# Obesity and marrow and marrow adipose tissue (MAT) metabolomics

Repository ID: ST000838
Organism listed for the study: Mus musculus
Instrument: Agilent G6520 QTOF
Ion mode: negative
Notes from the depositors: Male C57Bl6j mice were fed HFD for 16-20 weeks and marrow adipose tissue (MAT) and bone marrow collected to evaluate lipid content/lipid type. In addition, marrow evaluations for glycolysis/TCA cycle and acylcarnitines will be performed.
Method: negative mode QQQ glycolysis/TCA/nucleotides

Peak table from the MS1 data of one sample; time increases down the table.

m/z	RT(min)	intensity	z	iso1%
257.2	1.92	4.0e2	-	-
111.0	1.92	3.9e2	-	-
466.2	1.92	3.5e2	-	-
494.2	1.93	6.1e2	-	-
522.3	1.93	5.5e2	-	-
604.3	1.93	5.4e2	-	-
269.1	1.93	4.8e2	-	-
309.1	1.93	3.8e2	-	-
339.2	1.93	3.3e2	-	-
365.1	1.95	6.3e2	-	-
185.1	1.95	5.7e2	-	-
87.0	1.95	4.9e2	-	-
614.3	1.95	4.6e2	-	-
280.2	1.95	4.4e2	-	-
524.3	1.95	4.3e2	-	-
115.0	1.95	3.6e2	-	-
285.2	1.95	3.5e2	-	-
127.0	1.95	3.2e2	-	-
223.1	1.95	2.9e2	-	-
167.1	1.95	2.9e2	-	-
451.2	1.96	9.1e2	-	-
387.2	1.96	6.6e2	-	-
241.1	1.96	6.0e2	-	-
417.3	1.96	5.9e2	-	-
269.2	1.96	5.5e2	-	-
405.2	1.98	9.8e2	-	-
155.1	1.98	9.0e2	-	-
397.2	1.98	8.7e2	-	-
618.3	1.98	8.6e2	-	-
584.3	1.98	6.6e2	-	-
379.2	1.98	6.4e2	-	-
313.1	1.98	5.8e2	-	-
440.2	1.98	5.0e2	-	-
130.1	1.98	4.4e2	-	-
408.2	1.98	4.3e2	-	-
225.1	1.98	4.1e2	-	-
450.2	1.98	4.0e2	-	-
271.1	1.98	3.9e2	-	-
215.1	1.98	3.8e2	-	-
245.1	1.98	3.8e2	-	-
